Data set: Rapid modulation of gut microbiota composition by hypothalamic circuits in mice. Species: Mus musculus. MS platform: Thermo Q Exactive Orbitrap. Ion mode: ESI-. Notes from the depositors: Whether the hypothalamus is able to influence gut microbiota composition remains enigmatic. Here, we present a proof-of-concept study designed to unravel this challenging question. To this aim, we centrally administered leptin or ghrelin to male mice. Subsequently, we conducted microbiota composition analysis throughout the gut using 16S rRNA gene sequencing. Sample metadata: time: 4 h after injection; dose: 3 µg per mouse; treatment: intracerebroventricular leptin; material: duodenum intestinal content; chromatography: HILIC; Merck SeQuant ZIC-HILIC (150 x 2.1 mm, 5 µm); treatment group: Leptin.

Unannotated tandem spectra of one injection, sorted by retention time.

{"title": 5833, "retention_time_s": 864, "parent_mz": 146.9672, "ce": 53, "masses": [61.988], "heights": [100]}

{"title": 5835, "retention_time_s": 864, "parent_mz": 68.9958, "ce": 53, "masses": [56.610, 65.965], "heights": [100, 94]}

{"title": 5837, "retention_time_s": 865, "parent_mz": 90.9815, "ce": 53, "masses": [73.492], "heights": [100]}

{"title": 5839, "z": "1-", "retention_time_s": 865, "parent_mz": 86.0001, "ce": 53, "masses": [52.356, 54.629, 55.440, 68.858, 77.448], "heights": [82, 84, 100, 91, 98]}

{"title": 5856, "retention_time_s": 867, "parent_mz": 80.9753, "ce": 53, "masses": [62.011, 66.793, 68.975], "heights": [100, 99, 91]}

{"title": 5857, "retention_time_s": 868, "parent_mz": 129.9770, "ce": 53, "masses": [50.096, 50.108, 54.011, 54.153, 56.225, 61.988, 75.896], "heights": [3, 3, 3, 3, 3, 100, 4]}

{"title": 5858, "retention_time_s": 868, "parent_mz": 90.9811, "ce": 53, "masses": [50.556, 53.861, 54.882], "heights": [98, 87, 100]}

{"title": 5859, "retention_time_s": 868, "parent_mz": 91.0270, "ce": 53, "masses": [65.488, 68.946, 71.648], "heights": [71, 100, 83]}

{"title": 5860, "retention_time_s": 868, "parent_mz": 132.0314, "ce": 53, "masses": [61.237, 88.041, 91.992, 102.083, 126.817], "heights": [38, 100, 63, 54, 50]}

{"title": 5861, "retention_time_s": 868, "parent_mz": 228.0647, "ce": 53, "masses": [78.959, 80.901, 91.989, 189.055, 207.762], "heights": [100, 11, 13, 9, 10]}

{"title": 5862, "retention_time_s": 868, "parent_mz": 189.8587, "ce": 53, "masses": [61.988, 90.693, 95.034, 109.269, 136.632, 143.866], "heights": [100, 23, 24, 27, 25, 62]}

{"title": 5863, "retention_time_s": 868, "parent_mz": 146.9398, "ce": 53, "masses": [61.988], "heights": [100]}

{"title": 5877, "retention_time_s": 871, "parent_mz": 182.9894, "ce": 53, "masses": [68.996, 112.987], "heights": [100, 27]}

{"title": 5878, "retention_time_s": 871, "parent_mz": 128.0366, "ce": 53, "masses": [64.049, 91.991, 103.024, 128.037], "heights": [21, 45, 24, 100]}

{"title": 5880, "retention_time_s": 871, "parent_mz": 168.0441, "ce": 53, "masses": [65.389, 75.485, 77.235, 78.077, 78.298, 78.959, 102.628, 102.807, 110.188, 151.701, 157.723], "heights": [3, 2, 3, 2, 2, 100, 2, 3, 3, 3, 3]}

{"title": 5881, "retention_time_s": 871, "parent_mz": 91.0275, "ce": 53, "masses": [55.972, 61.550, 66.246, 68.416, 72.494, 81.312], "heights": [99, 84, 100, 100, 94, 97]}

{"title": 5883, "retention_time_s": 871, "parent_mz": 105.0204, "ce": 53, "masses": [59.014, 91.990, 105.021], "heights": [100, 23, 14]}

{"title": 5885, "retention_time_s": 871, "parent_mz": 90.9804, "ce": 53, "masses": [60.600, 63.768, 72.994, 81.845, 83.227], "heights": [71, 81, 100, 78, 77]}

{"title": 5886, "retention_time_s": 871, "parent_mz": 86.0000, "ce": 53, "masses": [51.482, 66.468, 67.053, 86.000], "heights": [18, 18, 19, 100]}

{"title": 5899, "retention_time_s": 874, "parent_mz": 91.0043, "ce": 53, "masses": [52.149, 55.619, 57.226, 67.121, 70.699, 71.922], "heights": [89, 94, 82, 89, 90, 100]}

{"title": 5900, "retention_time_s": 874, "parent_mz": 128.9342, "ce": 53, "masses": [62.373, 84.944, 91.989, 124.835], "heights": [17, 100, 34, 17]}

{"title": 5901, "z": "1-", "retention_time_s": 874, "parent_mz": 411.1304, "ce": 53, "masses": [51.448, 57.860, 63.761, 78.959, 86.707], "heights": [4, 5, 5, 100, 5]}

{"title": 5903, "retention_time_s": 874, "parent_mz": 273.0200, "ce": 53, "masses": [62.196, 65.203, 68.117, 68.996, 77.474, 89.025, 91.989, 122.193, 182.591], "heights": [13, 14, 13, 100, 14, 33, 26, 17, 17]}

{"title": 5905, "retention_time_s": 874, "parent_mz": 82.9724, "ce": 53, "masses": [51.313, 57.758, 65.512, 68.112, 70.548], "heights": [100, 85, 95, 93, 98]}

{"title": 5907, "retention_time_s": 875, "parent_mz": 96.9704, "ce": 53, "masses": [78.959, 79.958, 89.974, 91.989, 91.994], "heights": [100, 18, 3, 4, 3]}

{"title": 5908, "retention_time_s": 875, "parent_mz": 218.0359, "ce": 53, "masses": [50.411, 66.850, 72.797, 78.959, 81.711, 91.992, 144.455, 199.749], "heights": [16, 18, 17, 100, 19, 50, 21, 22]}

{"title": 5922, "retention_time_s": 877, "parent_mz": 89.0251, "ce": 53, "masses": [55.026, 71.014, 75.069, 89.025], "heights": [2, 3, 2, 100]}

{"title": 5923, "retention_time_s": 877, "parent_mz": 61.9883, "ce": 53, "masses": [61.988], "heights": [100]}

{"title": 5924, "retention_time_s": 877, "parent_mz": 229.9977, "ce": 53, "masses": [51.961, 64.951, 68.996, 69.999, 78.959, 80.964, 91.992, 112.987, 113.991, 196.218], "heights": [7, 10, 100, 42, 27, 22, 9, 18, 16, 10]}

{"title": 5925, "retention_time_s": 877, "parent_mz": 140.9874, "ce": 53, "masses": [62.274, 91.989], "heights": [61, 100]}

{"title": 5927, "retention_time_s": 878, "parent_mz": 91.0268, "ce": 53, "masses": [54.345, 57.958, 58.323, 79.071, 81.506], "heights": [77, 100, 89, 78, 87]}

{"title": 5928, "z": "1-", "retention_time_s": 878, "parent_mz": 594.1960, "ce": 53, "masses": [78.959, 91.990, 119.092, 254.282, 349.849, 493.232], "heights": [100, 17, 7, 7, 8, 8]}

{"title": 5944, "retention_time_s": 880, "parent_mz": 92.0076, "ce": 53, "masses": [66.353, 83.020], "heights": [87, 100]}

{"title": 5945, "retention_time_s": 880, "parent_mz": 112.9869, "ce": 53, "masses": [68.996, 112.987], "heights": [100, 3]}

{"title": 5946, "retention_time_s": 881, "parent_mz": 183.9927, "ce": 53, "masses": [68.996, 69.999, 112.987, 113.990, 122.050], "heights": [100, 41, 14, 15, 9]}

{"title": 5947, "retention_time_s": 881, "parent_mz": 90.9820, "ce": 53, "masses": [52.452, 85.006], "heights": [100, 96]}

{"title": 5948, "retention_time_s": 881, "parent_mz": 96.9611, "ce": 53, "masses": [54.218, 61.734, 61.821, 63.438, 78.959, 79.484, 79.958, 96.961], "heights": [3, 3, 4, 4, 100, 4, 32, 89]}

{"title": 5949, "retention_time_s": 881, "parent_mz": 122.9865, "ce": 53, "masses": [55.970, 57.161, 78.959, 81.583, 84.386, 92.544, 101.595, 120.448, 122.987], "heights": [31, 29, 100, 35, 36, 38, 35, 36, 44]}

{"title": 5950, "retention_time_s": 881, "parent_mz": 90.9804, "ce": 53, "masses": [72.994, 78.219, 84.502], "heights": [100, 91, 77]}

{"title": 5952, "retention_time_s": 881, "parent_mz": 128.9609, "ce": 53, "masses": [51.428, 60.917, 61.701, 61.821, 63.388, 73.800, 84.944, 101.775, 103.620, 104.533], "heights": [16, 17, 17, 20, 17, 21, 100, 22, 18, 21]}

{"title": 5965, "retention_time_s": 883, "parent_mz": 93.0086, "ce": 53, "masses": [55.361, 65.014, 86.727, 93.010], "heights": [59, 79, 72, 100]}

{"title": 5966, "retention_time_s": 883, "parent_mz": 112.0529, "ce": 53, "masses": [58.687, 91.990, 112.053], "heights": [4, 5, 100]}

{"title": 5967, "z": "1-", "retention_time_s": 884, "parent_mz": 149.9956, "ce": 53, "masses": [86.073, 104.870, 106.005, 137.016, 149.996], "heights": [58, 43, 57, 50, 100]}

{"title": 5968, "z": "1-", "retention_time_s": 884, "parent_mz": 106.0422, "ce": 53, "masses": [51.467, 90.583, 91.991, 102.633], "heights": [58, 75, 100, 72]}

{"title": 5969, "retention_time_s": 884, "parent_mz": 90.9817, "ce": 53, "masses": [54.204, 72.809, 77.742], "heights": [94, 100, 99]}

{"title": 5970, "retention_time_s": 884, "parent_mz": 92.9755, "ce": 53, "masses": [55.702, 62.634, 67.251, 68.317, 68.532, 81.527, 83.650, 86.466], "heights": [90, 92, 96, 93, 87, 100, 87, 98]}

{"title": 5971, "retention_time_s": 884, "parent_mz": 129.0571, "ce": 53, "masses": [51.754, 77.380, 84.944], "heights": [19, 19, 100]}

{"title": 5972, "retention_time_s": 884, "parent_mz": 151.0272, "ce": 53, "masses": [91.989, 132.901, 138.049, 151.027], "heights": [60, 53, 57, 100]}

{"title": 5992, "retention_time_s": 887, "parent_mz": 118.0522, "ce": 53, "masses": [58.416, 71.192, 72.009, 74.025, 80.112, 94.481, 114.829], "heights": [26, 24, 84, 100, 31, 25, 27]}

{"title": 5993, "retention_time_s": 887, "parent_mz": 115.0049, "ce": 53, "masses": [51.153, 52.549, 76.871, 87.655, 107.974], "heights": [80, 66, 100, 94, 98]}

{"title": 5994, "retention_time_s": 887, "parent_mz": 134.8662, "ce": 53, "masses": [65.015, 75.009, 89.026, 91.992, 92.026, 134.867], "heights": [41, 16, 25, 10, 100, 55]}

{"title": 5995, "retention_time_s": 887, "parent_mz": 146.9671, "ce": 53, "masses": [61.988, 72.567, 91.988, 91.993], "heights": [100, 9, 19, 17]}

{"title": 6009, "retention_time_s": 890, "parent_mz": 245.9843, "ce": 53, "masses": [61.988], "heights": [100]}

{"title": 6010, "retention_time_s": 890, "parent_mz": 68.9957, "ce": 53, "masses": [50.833, 57.650, 58.022], "heights": [77, 100, 78]}

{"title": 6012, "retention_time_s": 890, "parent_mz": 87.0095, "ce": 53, "masses": [52.949, 56.297, 72.030, 87.009], "heights": [65, 75, 76, 100]}

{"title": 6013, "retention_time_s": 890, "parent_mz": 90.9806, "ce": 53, "masses": [51.184], "heights": [100]}

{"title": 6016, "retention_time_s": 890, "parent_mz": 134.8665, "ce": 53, "masses": [65.015, 66.010, 75.009, 89.025, 92.026, 106.941, 134.867], "heights": [36, 25, 13, 17, 100, 11, 79]}

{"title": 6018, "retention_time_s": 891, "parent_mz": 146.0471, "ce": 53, "masses": [52.875, 82.377], "heights": [95, 100]}

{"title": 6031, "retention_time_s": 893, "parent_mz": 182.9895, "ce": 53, "masses": [68.996, 112.987], "heights": [100, 27]}

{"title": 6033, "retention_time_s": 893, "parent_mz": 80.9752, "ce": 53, "masses": [54.399, 66.966, 68.133], "heights": [84, 87, 100]}

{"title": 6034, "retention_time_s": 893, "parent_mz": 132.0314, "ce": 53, "masses": [58.745, 69.855, 88.041, 132.032], "heights": [37, 36, 100, 65]}

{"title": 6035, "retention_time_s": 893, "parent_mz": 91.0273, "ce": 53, "masses": [72.794, 73.906], "heights": [100, 90]}

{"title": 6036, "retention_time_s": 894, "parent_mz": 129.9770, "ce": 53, "masses": [52.000, 60.026, 61.988, 80.953], "heights": [7, 8, 100, 8]}

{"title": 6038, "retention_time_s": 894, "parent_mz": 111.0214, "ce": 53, "masses": [56.048, 78.959, 91.992, 111.022], "heights": [19, 100, 24, 26]}

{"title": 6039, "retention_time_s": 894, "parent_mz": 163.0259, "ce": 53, "masses": [51.756, 51.974, 53.510, 57.467, 81.674, 83.476, 115.544, 126.553, 132.016], "heights": [63, 72, 75, 98, 89, 88, 89, 100, 89]}

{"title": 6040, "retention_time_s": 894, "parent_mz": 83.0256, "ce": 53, "masses": [60.740, 83.026], "heights": [16, 100]}

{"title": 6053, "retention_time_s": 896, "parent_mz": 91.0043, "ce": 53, "masses": [52.214, 52.435, 56.193, 62.932, 67.567, 69.345], "heights": [82, 78, 76, 83, 77, 100]}

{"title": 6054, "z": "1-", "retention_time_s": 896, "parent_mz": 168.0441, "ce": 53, "masses": [52.199, 70.336, 78.959, 101.625, 112.937, 138.733, 160.220], "heights": [2, 2, 100, 3, 2, 3, 3]}

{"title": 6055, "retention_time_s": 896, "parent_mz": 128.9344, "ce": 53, "masses": [56.597, 58.833, 62.842, 69.757, 78.549, 82.421, 84.944, 91.989, 99.548, 110.813], "heights": [12, 13, 12, 12, 11, 12, 100, 15, 12, 13]}

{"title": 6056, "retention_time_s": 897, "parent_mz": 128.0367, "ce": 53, "masses": [54.413, 58.340, 62.433, 91.992, 128.036], "heights": [20, 24, 20, 33, 100]}

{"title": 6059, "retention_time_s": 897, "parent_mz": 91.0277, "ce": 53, "masses": [50.162, 50.574, 51.369, 57.650, 62.682, 62.724, 63.206, 77.786], "heights": [84, 85, 92, 83, 89, 75, 84, 100]}

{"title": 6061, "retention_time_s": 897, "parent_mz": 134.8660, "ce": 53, "masses": [51.951, 65.015, 66.010, 75.009, 89.025, 92.026, 134.867], "heights": [9, 43, 14, 13, 26, 86, 100]}

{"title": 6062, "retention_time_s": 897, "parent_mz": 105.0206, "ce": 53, "masses": [53.225, 54.181, 59.014, 60.249, 63.228, 74.942, 81.392, 81.483, 83.968], "heights": [11, 11, 100, 12, 14, 13, 12, 14, 14]}

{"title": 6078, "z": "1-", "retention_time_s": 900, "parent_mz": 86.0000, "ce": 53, "masses": [51.378, 80.321, 86.001], "heights": [22, 22, 100]}

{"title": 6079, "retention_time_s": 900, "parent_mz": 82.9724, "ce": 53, "masses": [51.987, 57.250], "heights": [90, 100]}

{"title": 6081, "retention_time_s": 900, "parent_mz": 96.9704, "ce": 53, "masses": [78.959, 79.958], "heights": [15, 100]}

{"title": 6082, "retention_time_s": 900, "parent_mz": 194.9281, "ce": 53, "masses": [59.014, 75.009, 79.958, 91.990, 96.961], "heights": [3, 7, 14, 3, 100]}

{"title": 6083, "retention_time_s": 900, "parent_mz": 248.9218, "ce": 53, "masses": [91.989, 91.995, 99.927, 160.951, 195.068], "heights": [60, 38, 100, 42, 41]}

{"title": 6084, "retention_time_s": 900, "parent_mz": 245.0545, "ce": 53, "masses": [61.988, 81.263, 87.282, 91.993, 134.405, 209.690], "heights": [100, 13, 13, 29, 12, 13]}

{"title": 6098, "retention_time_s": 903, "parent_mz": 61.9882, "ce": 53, "masses": [61.988], "heights": [100]}

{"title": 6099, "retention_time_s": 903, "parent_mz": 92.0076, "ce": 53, "masses": [53.527, 60.599, 86.165], "heights": [94, 85, 100]}

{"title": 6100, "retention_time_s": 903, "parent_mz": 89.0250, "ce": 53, "masses": [57.106, 60.415, 71.014, 84.690, 87.009, 89.025], "heights": [2, 2, 3, 2, 3, 100]}

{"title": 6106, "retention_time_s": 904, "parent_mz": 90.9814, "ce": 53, "masses": [51.695, 83.878], "heights": [78, 100]}

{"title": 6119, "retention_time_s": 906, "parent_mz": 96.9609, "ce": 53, "masses": [78.959, 79.958, 96.961], "heights": [2, 35, 100]}

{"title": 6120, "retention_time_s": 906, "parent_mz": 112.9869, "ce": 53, "masses": [68.996, 79.958, 112.987], "heights": [100, 2, 2]}

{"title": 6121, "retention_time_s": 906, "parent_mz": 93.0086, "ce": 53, "masses": [50.080, 64.387, 77.571, 79.420, 85.913, 93.010], "heights": [59, 58, 70, 59, 80, 100]}

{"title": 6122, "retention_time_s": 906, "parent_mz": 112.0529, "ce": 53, "masses": [51.220, 62.973, 70.510, 98.104, 112.053], "heights": [4, 4, 4, 4, 100]}

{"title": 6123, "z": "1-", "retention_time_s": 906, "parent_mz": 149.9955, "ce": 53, "masses": [91.990, 115.933, 121.850, 149.996], "heights": [90, 48, 58, 100]}

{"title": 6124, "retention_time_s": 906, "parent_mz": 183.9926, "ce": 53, "masses": [62.913, 68.996, 69.999, 113.990, 174.011], "heights": [6, 100, 43, 14, 7]}

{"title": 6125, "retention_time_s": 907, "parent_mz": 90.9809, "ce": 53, "masses": [53.637, 85.360], "heights": [92, 100]}

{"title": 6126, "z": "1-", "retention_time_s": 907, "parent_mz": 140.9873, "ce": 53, "masses": [50.959, 64.014, 67.084, 81.900, 91.990], "heights": [39, 46, 43, 49, 100]}
